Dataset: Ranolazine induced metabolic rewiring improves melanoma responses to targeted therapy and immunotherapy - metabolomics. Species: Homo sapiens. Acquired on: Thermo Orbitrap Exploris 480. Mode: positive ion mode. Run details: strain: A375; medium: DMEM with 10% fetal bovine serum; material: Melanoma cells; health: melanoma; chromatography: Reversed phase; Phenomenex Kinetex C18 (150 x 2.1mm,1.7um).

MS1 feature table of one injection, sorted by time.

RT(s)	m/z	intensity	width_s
126	240.196	5.3e4	1
126	420.258	1.4e5	8
126	770.570	1.3e5	8
126	432.764	1.0e5	10
126	732.589	8.4e4	6
126	478.329	5.6e4	5
126	167.143	4.9e4	3
126	223.064	6.5e5	2
126	272.258	4.3e5	2
126	524.335	1.1e5	3
126	224.063	1.0e5	1
126	325.199	7.2e4	1
126	125.096	6.7e4	3
126	775.547	5.9e4	6
126	115.964	5.7e4	5
127	418.186	8.8e4	1
127	112.520	7.7e4	3
127	117.102	6.6e4	7
127	702.507	5.6e4	4
127	407.259	5.5e4	2
127	295.227	8.8e5	2
127	313.237	5.7e5	2
127	279.093	4.1e5	2
127	393.740	3.7e5	8
127	419.756	2.0e5	8
127	177.164	1.4e5	2
127	385.167	1.3e5	1
127	195.174	1.3e5	2
127	786.539	1.2e5	7
127	744.553	1.0e5	4
127	348.274	9.9e4	1
127	799.605	9.4e4	5
127	285.206	7.7e4	3
127	155.993	7.4e4	3
127	194.115	5.8e4	13
127	157.013	5.4e4	2
127	597.379	4.8e4	2
127	110.520	2.8e5	23
127	213.600	2.0e5	2
127	185.154	1.2e5	2
127	277.216	1.1e5	1
127	773.529	1.0e5	6
127	270.316	8.1e4	2
127	372.311	7.4e4	3
127	798.540	6.0e4	4
127	123.081	4.8e4	1
127	248.148	4.5e4	2
127	297.206	4.5e4	2
127	407.756	8.6e5	18
127	192.138	2.4e5	1
127	400.748	1.6e5	10
127	357.301	8.6e4	6
127	215.164	7.5e4	1
127	197.154	7.3e4	3
127	279.232	5.6e4	9
128	283.190	8.3e4	3
128	237.149	6.7e4	2
128	130.086	4.3e4	3
128	739.511	4.0e4	4
128	90.008	2.6e5	5
128	225.149	9.4e4	3
128	181.122	8.2e4	8
128	383.243	7.4e4	2
128	239.201	4.6e4	2
128	182.962	4.1e4	2
128	293.232	3.5e5	2
128	315.214	1.3e5	1
128	558.421	1.0e5	2
128	310.259	9.5e4	2
128	418.280	8.9e4	2
128	717.527	8.0e4	9
128	241.180	7.9e4	7
128	572.437	6.9e4	4
128	785.085	5.9e4	2
128	225.196	5.0e4	3
128	316.321	4.9e4	3
128	440.358	4.4e4	1
129	311.185	2.1e5	2
129	198.185	5.1e5	2
129	327.008	5.1e5	2
129	329.005	4.6e5	2
129	331.002	1.5e5	1
129	294.228	1.5e5	6
129	277.201	1.2e5	4
129	413.756	8.3e4	14
129	242.211	6.6e4	3
129	267.196	6.4e4	8
129	528.411	5.4e4	4
129	801.555	4.7e4	2
129	194.154	4.3e4	1
129	299.183	2.2e5	6
129	500.277	1.5e5	1
129	523.359	1.3e5	4
129	799.545	8.0e4	6
129	602.273	7.2e4	4
129	253.180	7.1e4	4
129	343.266	5.7e4	7
129	122.071	2.8e5	4
129	103.087	1.8e5	8
129	117.066	1.3e5	6
129	384.322	1.0e5	1
129	102.092	7.8e4	17
129	142.098	7.4e4	3
129	130.098	5.9e4	2
129	119.082	5.5e4	2
129	610.184	5.4e4	19
130	99.014	1.7e5	4
130	394.142	1.5e5	1
130	339.214	7.6e4	2
130	772.078	6.6e4	16
130	729.525	6.2e4	5
130	128.082	6.1e4	3
130	141.066	6.0e4	8
130	800.616	4.9e4	4
130	311.222	4.6e4	5
130	107.061	4.5e4	3
130	358.165	2.9e5	2
130	421.266	2.0e5	15
130	456.353	9.5e4	2
130	183.174	6.1e4	5
130	177.127	5.3e4	1
130	200.972	4.6e4	3
130	177.055	1.4e5	2
130	420.181	1.1e5	1
130	151.112	1.1e5	2
130	223.096	9.2e4	2
130	155.993	5.3e4	3
130	299.222	4.5e4	3
130	111.092	6.4e5	4
130	126.103	6.3e5	4
130	295.190	3.2e5	2
130	302.305	2.3e5	4
130	255.195	2.1e5	2
130	249.206	2.0e5	2
130	466.329	1.9e5	4
130	271.188	1.4e5	1
130	771.575	1.1e5	8
130	550.351	8.5e4	4
130	277.177	7.6e4	1
130	183.988	6.7e4	4
130	130.134	6.1e4	6
130	135.081	5.9e4	3
130	115.123	5.1e4	5
130	325.201	4.3e4	2
131	172.170	2.8e5	2
131	155.129	2.5e5	8
131	237.185	8.7e4	2
131	484.385	7.9e4	4
131	167.093	7.4e4	4
131	160.074	6.7e4	2
131	175.131	5.8e4	18
131	179.093	3.7e5	1
131	616.463	1.1e5	2
131	154.098	8.0e4	9
131	536.165	5.4e4	4
131	139.963	5.2e4	20
131	494.073	3.0e5	2
131	313.530	2.1e5	2
131	531.106	8.6e4	1
131	413.288	8.1e4	2
131	122.521	7.3e4	1
131	391.306	7.2e4	2
131	242.248	3.9e4	2
132	84.510	4.9e5	8
132	90.008	1.9e5	4
132	751.547	1.8e5	14
132	578.273	9.8e4	4
132	314.528	9.7e4	2
132	201.185	9.3e4	3
132	303.309	7.3e4	3
132	373.295	6.9e4	2
132	141.102	4.9e4	5
132	243.195	4.7e4	1
132	141.091	4.1e4	3
132	179.107	5.1e5	1
132	604.289	6.1e4	4
132	68.049	6.1e4	5
132	112.520	6.0e4	4
132	129.102	5.9e4	12
132	71.060	5.7e4	5
132	224.988	5.7e4	12
132	99.014	1.4e5	2
132	114.103	1.3e5	3
132	373.256	1.0e5	1
132	351.274	6.4e4	2
132	137.133	6.2e4	2
132	586.453	5.5e4	5
132	142.123	5.2e4	5
132	98.014	4.5e4	12
133	174.128	3.5e5	46
133	304.300	3.1e5	5
133	368.301	2.3e5	2
133	256.227	2.1e5	2
133	498.400	1.4e5	5
133	454.374	1.3e5	3
133	258.279	9.3e4	4
133	410.348	8.8e4	3
133	234.132	7.5e4	7
133	441.277	6.3e4	6
133	188.000	6.1e4	3
133	540.411	5.7e4	5
133	155.992	5.3e4	6
133	153.127	5.0e4	2
133	197.154	4.8e4	10
133	800.616	4.5e4	4
133	90.008	3.1e5	13
133	329.269	2.2e5	2
133	542.427	9.0e4	5
133	99.092	2.5e5	7
133	70.065	2.0e5	2
133	138.103	1.9e5	4
133	101.108	1.2e5	6
133	142.134	7.3e4	4
133	369.261	7.0e4	2
133	129.122	6.2e4	6
133	353.230	6.0e4	2
133	86.097	5.1e4	3
133	121.065	5.0e4	7
133	528.272	1.1e5	2
134	191.143	1.3e5	1
134	95.060	2.4e5	4
134	367.332	9.7e4	1
134	135.079	9.2e4	6
134	138.995	7.0e4	19
134	544.406	6.2e4	1
134	408.332	5.9e4	6
134	771.070	5.8e4	9
134	452.358	5.5e4	6
134	790.539	5.5e4	4
134	364.306	5.3e4	3
134	500.380	5.2e4	2
134	283.227	4.6e4	5
134	514.395	4.5e4	2
134	172.956	1.9e5	21
134	111.522	1.9e5	20
134	183.080	1.0e5	2
134	337.105	8.3e4	1
134	456.353	7.5e4	2
134	235.133	6.8e4	1
134	170.096	3.6e5	4
134	371.327	1.2e5	3
134	285.206	8.6e4	2
134	307.248	6.4e4	2
134	412.327	6.4e4	2
134	81.046	5.5e4	8
134	112.520	5.2e4	1
134	241.216	4.2e4	2
135	327.253	2.7e5	2
135	302.233	2.7e5	2
135	307.188	1.7e5	2
135	526.293	1.6e5	2
135	227.201	1.4e5	3
135	345.264	9.9e4	3
135	362.290	8.9e4	7
135	249.182	6.4e4	4
135	324.275	6.3e4	1
135	329.230	5.3e4	1
135	200.996	4.9e4	12
135	506.093	4.8e4	1
135	180.081	4.7e4	1
135	172.006	4.1e4	9
135	504.096	1.4e5	1
135	367.246	1.4e5	4
135	174.953	6.2e4	15
135	162.076	4.7e4	7
135	88.509	3.3e5	22
135	100.112	2.6e5	48
135	263.222	6.9e4	1
135	112.519	6.7e4	1
135	157.134	4.4e4	6
136	299.258	2.8e5	1
136	281.248	2.1e5	2
136	227.124	1.1e5	1
136	91.505	1.1e5	15
136	369.060	9.6e4	2
136	280.248	5.5e4	1
136	278.132	4.5e4	22
136	394.743	4.3e4	5
136	136.022	4.3e4	14
136	401.748	4.1e4	3
136	97.076	5.0e5	1
136	112.087	4.3e5	2
136	167.070	2.2e5	2
136	98.071	2.1e5	8
136	227.410	1.5e5	4
136	72.081	1.4e5	5
136	131.082	1.2e5	2
136	193.122	7.0e4	2
136	140.118	1.2e5	1
136	426.343	1.1e5	2
136	230.211	9.6e4	2
136	279.159	6.9e4	1
136	182.009	2.8e5	2
136	155.993	6.5e4	6
136	206.140	3.9e4	1
137	327.214	8.9e4	8
137	322.259	7.5e4	12
137	428.771	6.8e4	9
137	796.077	5.6e4	3
137	822.601	5.4e4	4
137	424.363	5.3e4	5
137	431.298	4.8e4	1
137	785.085	4.3e4	9
137	305.232	4.3e4	2
137	750.544	3.4e5	24
137	96.068	2.0e5	4
137	100.063	1.8e5	2
137	161.082	1.4e5	8
137	152.082	8.3e4	12
137	468.389	8.3e4	3
137	178.109	7.8e4	10
137	414.255	5.8e4	8
137	512.416	5.6e4	3
137	139.098	4.3e4	4
137	140.082	8.1e5	1
137	128.118	7.7e5	1
137	205.017	3.7e5	28
137	163.991	2.8e5	26
137	370.355	2.1e5	30
137	129.066	1.4e5	4
137	72.044	1.1e5	5
137	125.107	8.5e4	4
137	800.046	6.0e4	6
137	536.165	5.3e4	9
137	186.185	4.8e4	5
137	812.552	4.5e4	4
137	860.510	4.4e4	2
137	141.959	6.4e5	27
137	502.293	1.6e5	3
137	180.990	1.1e5	25
137	251.128	4.8e4	1
137	758.062	4.6e4	9
137	117.028	4.1e4	9
138	421.767	5.7e4	7
138	354.285	5.8e4	2
138	431.756	4.9e4	2
138	401.250	4.7e4	5
138	788.547	4.5e4	10
138	170.118	4.5e4	7
138	171.160	4.4e4	3
138	156.150	4.0e4	3
139	464.207	6.5e5	2
139	99.014	1.5e5	3
139	558.422	7.4e4	2
139	71.060	4.8e4	4
139	146.980	4.5e5	12
139	447.180	3.6e5	2
139	526.223	3.0e5	2
139	490.223	1.2e5	1
139	469.162	7.8e4	2
139	112.520	6.7e4	4
139	178.068	5.8e4	1
139	514.395	8.3e4	2
139	566.111	6.3e4	1
139	772.524	5.3e4	11
139	470.369	1.0e5	2
139	271.227	8.2e4	3
139	805.558	4.2e4	2
139	213.142	4.1e4	9
140	144.982	8.8e5	17
140	554.288	3.0e5	2
140	340.357	2.3e5	6
140	139.988	2.1e5	28
140	280.264	1.8e5	4
140	110.519	1.7e5	27
140	207.018	1.3e5	29
140	141.983	9.4e4	17
140	402.735	7.7e4	8
140	155.994	6.9e4	6
140	690.507	6.9e4	10
140	248.148	6.6e4	11
140	402.345	6.5e4	3
140	165.991	5.9e4	4
140	752.551	5.7e4	9
140	438.191	5.1e4	16
140	397.724	4.1e4	2
140	209.154	3.5e5	2
140	382.316	1.3e5	2
140	387.272	7.4e4	2
140	345.185	6.0e4	2
140	401.341	1.5e5	3
140	294.264	1.5e5	2
140	338.290	1.5e5	2
140	343.246	9.3e4	2
140	321.264	7.9e4	2
140	484.384	7.4e4	2
140	243.135	6.4e4	2
140	289.674	4.3e4	3
141	163.098	5.6e5	1
141	112.087	5.2e5	1
141	101.035	2.8e5	1
141	125.090	2.4e5	1
141	96.068	1.8e5	3
141	277.237	1.2e5	2
141	299.219	1.1e5	2
141	123.055	5.7e4	4
141	141.102	4.6e4	8
141	267.172	2.5e5	2
141	417.345	4.6e5	2
141	198.185	3.2e5	1
